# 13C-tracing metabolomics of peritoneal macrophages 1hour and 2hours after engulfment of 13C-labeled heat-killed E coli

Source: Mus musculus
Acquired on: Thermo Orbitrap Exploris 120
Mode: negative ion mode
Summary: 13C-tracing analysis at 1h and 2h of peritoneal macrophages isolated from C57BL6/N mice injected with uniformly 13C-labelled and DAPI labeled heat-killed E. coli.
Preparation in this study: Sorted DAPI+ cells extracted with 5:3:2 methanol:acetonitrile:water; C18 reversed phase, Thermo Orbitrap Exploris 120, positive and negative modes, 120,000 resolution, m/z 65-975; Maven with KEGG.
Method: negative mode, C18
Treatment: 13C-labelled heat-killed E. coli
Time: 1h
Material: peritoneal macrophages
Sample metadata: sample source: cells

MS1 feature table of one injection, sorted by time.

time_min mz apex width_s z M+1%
1.08 120.032 3.0e5 9 - -
1.09 126.965 4.3e5 2 - -
1.10 234.976 7.7e5 2 - -
1.10 83.025 2.7e5 5 - -
1.10 156.895 1.3e5 19 - -
1.10 68.014 1.3e5 10 - -
1.10 93.021 1.1e5 1 - -
1.10 115.040 9.7e4 14 1 7
1.10 136.892 1.6e5 1 - -
1.10 80.002 8.0e4 5 - -
1.11 134.895 5.7e5 2 - -
1.11 136.892 2.1e5 4 - -
1.11 114.934 1.1e5 10 - -
1.12 80.002 9.1e4 6 - -
1.13 134.895 6.0e5 5 - -
1.13 127.001 4.4e5 7 - -
1.13 80.917 3.9e5 3 - -
1.13 93.021 1.3e5 28 - -
1.14 78.919 3.9e5 7 - -
1.14 96.970 3.3e5 2 - -
1.15 136.892 2.0e5 7 - -
1.15 141.017 7.5e5 2 - -
1.15 158.893 7.4e4 3 - -
1.16 237.871 7.4e4 51 - -
1.16 126.965 4.3e5 4 - -
1.17 120.032 2.9e5 3 - -
1.17 165.075 1.1e5 13 - -
1.17 159.894 1.5e5 58 - -
1.17 187.010 1.2e5 2 - -
1.17 98.025 8.2e4 2 - -
1.18 101.024 1.4e5 6 - -
1.18 141.017 7.6e5 1 - -
1.18 80.917 3.8e5 1 - -
1.19 158.893 7.8e4 2 - -
1.20 162.893 2.1e5 25 - -
1.21 80.917 3.9e5 5 - -
1.21 156.895 1.1e5 2 - -
1.21 112.986 2.8e5 2 - -
1.21 83.025 2.6e5 2 - -
1.22 126.965 4.3e5 4 - -
1.22 158.893 7.9e4 10 - -
1.23 160.893 1.5e5 41 - -
1.23 101.024 1.4e5 3 - -
1.23 141.017 7.7e5 5 - -
1.23 234.976 7.6e5 3 - -
1.23 177.968 3.0e5 31 - -
1.26 83.025 2.2e5 2 - -
1.26 187.010 1.3e5 6 - -
1.27 126.965 4.3e5 5 - -
1.28 114.934 9.6e4 3 - -
1.28 75.009 1.2e5 2 - -
1.28 80.917 3.6e5 2 - -
1.28 83.025 2.3e5 3 - -
1.29 141.017 7.1e5 4 - -
1.29 177.968 3.2e5 7 - -
1.29 96.970 2.8e5 3 - -
1.29 103.040 2.7e5 2 - -
1.29 156.895 1.2e5 28 - -
1.29 115.040 8.3e4 6 - -
1.29 101.024 1.4e5 5 - -
1.30 112.986 3.0e5 5 - -
1.31 292.167 9.8e4 14 1 17
1.32 234.976 7.8e5 5 - -
1.32 80.917 3.5e5 2 - -
1.33 234.976 7.8e5 2 - -
1.33 126.965 4.3e5 6 - -
1.33 164.896 9.3e4 10 - -
1.33 187.010 1.3e5 3 - -
1.33 68.014 1.1e5 5 - -
1.34 83.025 2.4e5 5 - -
1.34 114.934 1.0e5 3 - -
1.34 141.017 7.4e5 2 - -
1.34 80.917 3.5e5 2 - -
1.34 136.892 1.9e5 1 - -
1.35 112.986 2.9e5 2 - -
1.35 103.040 2.5e5 2 - -
1.36 96.970 2.5e5 4 - -
1.36 94.981 7.9e4 21 - -
1.36 162.893 2.1e5 7 - -
1.37 136.892 1.4e5 5 - -
1.37 187.010 1.3e5 4 - -
1.37 78.919 3.5e5 2 - -
1.37 68.014 1.1e5 3 - -
1.37 103.040 2.8e5 2 - -
1.37 101.024 1.4e5 7 - -
1.37 115.040 8.7e4 1 - -
1.39 221.093 1.8e5 23 1 15
1.39 98.025 8.1e4 13 - -
1.40 80.917 3.7e5 5 - -
1.40 75.009 1.1e5 11 - -
1.41 160.893 1.4e5 2 - -
1.41 177.968 3.4e5 8 - -
1.41 136.892 1.4e5 1 - -
1.41 240.871 9.7e4 52 - -
1.42 114.934 9.1e4 3 - -
1.42 141.017 7.2e5 3 - -
1.42 103.040 2.5e5 2 - -
1.42 96.970 2.3e5 6 - -
1.42 83.025 2.2e5 3 - -
1.42 161.894 9.1e4 59 - -
1.43 126.965 4.2e5 1 - -
1.43 187.010 1.3e5 2 - -
1.44 160.893 1.3e5 1 - -
1.45 187.010 1.2e5 1 - -
1.45 194.906 3.1e5 18 - -
1.46 141.017 7.1e5 2 - -
1.46 126.965 4.1e5 2 - -
1.46 143.916 1.5e5 49 - -
1.46 83.025 2.1e5 3 - -
1.46 187.010 1.3e5 2 - -
1.47 103.040 2.6e5 5 - -
1.47 162.893 2.1e5 5 - -
1.47 158.893 8.1e4 2 - -
1.48 164.896 8.2e4 14 - -
1.48 96.960 7.5e4 46 - -
1.49 160.893 1.4e5 3 - -
1.50 83.025 2.0e5 1 - -
1.50 101.024 1.4e5 4 - -
1.50 126.965 4.1e5 2 - -
1.51 68.014 9.5e4 15 - -
1.51 78.919 3.5e5 1 - -
1.51 112.986 3.1e5 2 - -
1.51 83.025 2.1e5 1 - -
1.51 160.893 1.4e5 12 - -
1.52 103.040 2.6e5 2 - -
1.52 136.892 1.8e5 5 - -
1.53 126.965 4.2e5 2 - -
1.53 162.893 2.0e5 4 - -
1.54 75.009 1.0e5 11 - -
1.54 101.024 1.4e5 2 - -
1.55 134.895 2.9e5 1 - -
1.55 83.025 2.0e5 3 - -
1.55 141.017 7.2e5 6 - -
1.55 136.892 1.3e5 1 - -
1.56 126.965 4.2e5 2 - -
1.56 98.025 7.5e4 4 - -
1.56 83.025 2.3e5 3 - -
1.57 101.024 1.2e5 1 - -
1.59 177.968 3.3e5 4 - -
1.59 103.040 2.7e5 3 - -
1.59 174.955 1.6e5 64 - -
1.60 98.025 7.5e4 2 - -
1.61 162.893 1.9e5 7 - -
1.62 83.025 2.1e5 2 - -
1.62 187.010 1.5e5 9 - -
1.63 126.965 4.2e5 4 - -
1.63 112.986 3.4e5 5 1 3
1.63 103.040 2.6e5 2 - -
1.64 141.017 7.5e5 5 - -
1.65 83.025 2.1e5 2 - -
1.66 103.040 3.5e5 2 - -
1.66 221.958 2.6e5 54 - -
1.66 187.098 1.5e5 1 1 8
1.66 115.040 9.5e4 9 - -
1.66 202.987 1.7e5 43 - -
1.67 177.968 3.5e5 15 - -
1.67 141.017 7.6e5 1 - -
1.67 217.003 2.4e5 53 - -
1.67 187.010 1.5e5 6 - -
1.67 849.058 7.4e4 1 3 123
1.68 134.047 3.0e5 1 - -
1.69 229.156 3.2e5 2 1 11
1.69 253.061 1.8e5 1 - -
1.69 886.753 1.7e5 1 3 132
1.69 845.886 1.4e5 1 2 96
1.69 163.953 9.2e4 55 - -
1.69 489.197 2.0e5 1 2 45
1.69 199.007 1.5e5 1 - -
1.69 453.679 1.5e5 1 - -
1.69 188.972 7.8e4 22 - -
1.70 320.173 2.2e5 1 1 16
1.70 571.803 1.7e5 1 2 46
1.70 247.119 9.6e4 1 - -
1.70 217.108 7.9e4 5 - -
1.70 372.214 7.7e4 1 - -
1.70 261.128 4.6e5 2 1 13
1.70 586.917 3.3e5 1 3 86
1.70 227.140 2.4e5 1 1 10
1.70 880.878 2.3e5 1 2 91
1.70 545.739 2.2e5 1 - -
1.70 201.113 1.3e5 2 - -
1.70 229.108 7.9e4 6 - -
1.71 293.151 7.0e5 1 1 15
1.71 581.258 5.4e5 1 2 59
1.71 321.095 2.9e5 1 - -
1.71 418.712 2.6e5 1 2 35
1.71 268.059 1.6e5 1 - -
1.71 118.904 1.5e5 2 - -
1.71 116.907 1.4e5 2 - -
1.71 260.104 1.4e5 1 - -
1.71 375.166 1.4e5 2 - -
1.71 389.187 8.4e4 1 - -
1.71 199.098 8.0e4 9 - -
1.71 316.188 7.6e4 1 - -
1.71 275.114 4.3e5 1 1 12
1.71 273.098 3.7e5 2 1 13
1.71 165.019 1.3e5 1 - -
1.71 726.684 9.0e4 1 - -
1.72 85.029 2.1e5 2 - -
1.72 259.119 6.2e5 1 1 10
1.72 303.138 4.9e5 1 - -
1.72 257.103 1.8e5 2 - -
1.72 634.274 1.5e5 1 3 66
1.72 273.134 1.3e5 5 - -
1.72 392.183 8.3e4 1 - -
1.72 839.919 7.8e4 1 2 96
1.72 446.241 7.5e4 1 - -
1.73 261.134 5.9e5 1 1 14
1.73 78.919 4.0e5 16 - -
1.73 917.970 2.2e5 1 2 92
1.73 302.151 1.6e5 1 - -
1.73 213.012 1.1e5 1 - -
1.73 344.219 9.6e4 1 - -
1.73 300.193 8.5e4 2 - -
1.73 200.129 7.4e4 1 - -
1.73 295.112 4.3e5 1 - -
1.73 185.028 2.3e5 1 - -
1.73 215.960 9.8e4 1 - -
1.73 330.204 9.3e4 3 - -
1.73 214.967 7.9e4 1 - -
1.74 337.123 3.2e5 1 - -
1.74 360.239 1.9e5 1 - -
1.74 389.182 1.1e5 1 - -
1.74 406.199 1.1e5 1 - -
1.74 334.123 9.8e4 1 - -
1.74 342.240 8.5e4 1 - -
1.74 546.789 1.6e5 1 2 57
1.74 157.087 1.3e5 10 - -
1.74 256.155 9.6e4 1 - -
1.74 806.783 8.0e4 1 - -
1.74 171.103 6.6e5 6 - -
1.74 182.010 2.4e5 2 - -
1.74 624.840 1.5e5 2 2 70
1.74 178.067 1.2e5 2 - -
1.74 353.049 1.1e5 1 - -
1.74 807.901 8.2e4 1 2 93
1.74 231.124 7.4e4 3 - -
1.75 557.331 2.8e5 1 1 27
1.75 243.124 2.4e5 5 - -
1.75 316.167 2.0e5 2 1 17
1.75 159.103 1.8e5 2 - -
1.75 217.018 1.3e5 1 - -
1.75 517.241 1.0e5 1 - -
1.75 209.095 9.3e4 1 - -
1.75 340.224 8.1e4 2 - -
1.75 183.005 7.5e4 2 - -
1.75 212.979 5.3e5 1 - -
1.75 361.150 4.3e5 1 1 21
1.75 145.043 4.1e5 2 1 11
1.75 333.092 3.5e5 1 - -
1.75 192.049 2.8e5 1 - -
1.75 287.150 1.9e5 2 - -
1.75 171.066 1.3e5 6 - -
1.75 185.075 1.2e5 2 - -
1.75 213.015 1.1e5 2 - -
1.75 403.197 1.1e5 2 - -
1.75 231.160 1.1e5 2 - -
1.75 189.077 9.4e4 2 - -
1.75 601.236 8.5e4 1 - -
1.76 173.118 3.5e5 5 - -
1.76 311.140 3.5e5 1 1 17
1.76 183.103 2.4e5 3 - -
1.76 100.934 1.2e5 11 - -
1.76 350.151 9.6e4 2 - -
1.76 115.921 9.0e4 15 - -
1.76 172.106 7.5e4 6 - -
1.76 236.971 3.8e5 68 - -
1.76 297.171 2.8e5 1 - -
1.76 187.010 1.5e5 5 - -
1.76 461.167 1.5e5 2 - -
1.76 295.122 1.3e5 1 - -
1.76 192.083 1.2e5 2 - -
1.76 201.077 9.0e4 4 - -
1.76 118.927 8.9e4 2 - -
1.76 341.160 8.5e4 2 - -
1.76 106.041 8.0e4 1 - -
1.76 944.795 7.7e4 1 3 157
1.77 214.145 5.0e5 2 1 13
1.77 232.975 1.3e5 60 - -
1.77 165.056 1.2e5 2 - -
1.77 227.129 2.5e5 4 1 12
1.77 257.139 1.2e5 6 - -
1.77 262.033 9.6e4 8 - -
1.77 207.942 7.8e4 48 - -
1.78 241.074 7.4e5 2 2 24
1.78 234.064 1.6e5 2 2 41
1.78 211.098 1.2e5 2 - -
1.78 227.041 1.1e5 3 - -
1.78 213.113 9.2e4 6 - -
1.78 197.020 7.4e4 2 - -
1.78 236.096 3.8e5 1 - -
1.78 269.140 1.1e5 8 - -
1.78 514.284 3.1e5 2 1 30
1.78 329.191 9.2e4 2 - -
1.78 224.056 7.9e4 2 - -
1.79 417.213 2.4e5 2 - -
1.79 115.076 2.3e5 7 - -
1.79 247.072 1.4e5 2 - -
1.79 283.119 1.4e5 3 - -
1.79 483.152 1.3e5 1 - -
1.79 189.077 2.8e5 2 - -
1.79 687.272 2.8e5 1 1 30
1.79 343.140 1.2e5 5 - -
1.79 441.198 1.1e5 2 - -
1.79 331.140 8.4e4 3 - -
1.79 329.109 7.5e4 6 - -
1.80 497.167 7.3e5 2 1 28
1.80 187.134 6.7e5 2 - -
1.80 185.118 5.9e5 5 1 12
1.80 249.078 4.8e5 2 2 29
1.80 257.103 4.0e5 4 - -
1.80 185.082 3.7e5 3 - -
1.80 281.143 3.0e5 2 - -
1.80 87.009 2.6e5 6 - -
1.80 380.051 2.4e5 3 - -
1.80 519.149 2.3e5 2 - -
1.80 245.139 1.8e5 4 - -
1.80 289.129 1.3e5 3 - -
1.80 175.080 1.2e5 4 - -
1.80 482.255 1.1e5 2 - -
1.80 389.146 1.1e5 2 - -
1.80 317.124 9.5e4 2 - -
1.80 78.919 4.7e5 2 - -
1.80 355.029 4.1e5 4 1 15
1.80 101.024 2.4e5 24 - -
1.80 322.000 2.4e5 6 - -
1.80 118.927 1.7e5 2 - -
1.80 290.028 1.1e5 7 - -
1.80 289.166 9.8e4 3 - -
1.80 271.119 8.9e4 6 - -
1.80 304.065 8.1e4 2 - -
1.80 96.020 7.5e4 11 - -
1.81 268.983 1.8e5 1 - -
1.81 279.127 1.1e5 4 - -
1.81 303.145 9.9e4 5 - -
1.81 134.895 6.4e5 2 - -
1.81 255.088 5.1e5 2 2 28
1.81 301.166 2.8e5 2 - -
1.81 363.060 1.6e5 4 - -
1.81 354.031 1.3e5 3 - -
1.81 342.001 1.3e5 5 - -
1.81 356.016 1.2e5 5 - -
1.81 306.991 1.2e5 9 - -
1.81 143.071 1.1e5 15 - -
1.81 312.973 1.1e5 1 - -
1.81 434.991 1.0e5 4 1 36
1.81 197.082 9.4e4 4 - -
1.81 331.972 9.3e4 5 - -
1.81 377.076 8.1e4 4 - -
1.81 482.756 7.6e4 3 - -
1.81 288.083 7.6e4 6 - -
1.82 300.098 7.4e5 6 1 29
1.82 121.029 3.7e5 4 - -
1.82 241.145 3.3e5 2 1 20
1.82 278.051 2.8e5 5 - -
1.82 317.161 1.7e5 4 - -
1.82 259.191 1.3e5 2 - -
1.82 259.155 1.3e5 4 - -
1.82 321.081 1.3e5 7 - -
1.82 241.108 1.3e5 5 - -
1.82 498.290 1.2e5 2 - -
1.82 343.125 1.1e5 6 - -
1.82 355.018 1.1e5 5 - -
1.82 333.156 9.9e4 8 - -
1.82 416.980 9.1e4 4 - -
1.82 329.161 8.3e4 9 - -
1.82 511.183 7.7e4 2 - -
1.82 276.058 5.6e5 6 - -
1.82 302.073 5.0e5 6 - -
1.82 267.073 4.2e5 5 1 14
1.82 300.044 3.8e5 5 - -
1.82 303.991 1.0e5 10 - -
1.82 359.974 8.8e4 5 - -
1.82 338.060 8.8e4 9 - -
1.83 229.145 5.1e5 2 1 13
1.83 80.917 5.0e5 10 - -
1.83 431.229 4.3e5 2 1 27
1.83 377.022 3.5e5 4 1 17
1.83 262.096 1.3e5 2 - -
1.83 367.032 1.2e5 5 - -
1.83 225.113 1.0e5 5 - -
1.83 241.081 4.4e5 6 - -
1.83 357.977 2.2e5 4 - -
1.83 773.309 1.7e5 2 1 28
1.83 307.065 1.6e5 4 - -
1.83 305.161 1.5e5 3 - -
1.83 242.074 1.4e5 5 - -
1.83 596.220 1.3e5 2 - -
1.83 633.149 1.3e5 2 - -
1.83 304.990 9.5e4 10 - -
1.83 641.091 7.8e4 10 - -
1.83 412.998 7.7e4 5 - -
1.83 377.086 7.6e4 8 - -
1.83 276.054 7.8e5 6 1 11
1.83 103.040 6.8e5 2 - -
1.83 318.980 3.7e5 1 - -
1.83 362.970 3.4e5 2 - -
1.83 194.906 2.9e5 8 - -
1.83 249.153 2.1e5 2 - -
1.83 118.927 2.1e5 2 - -
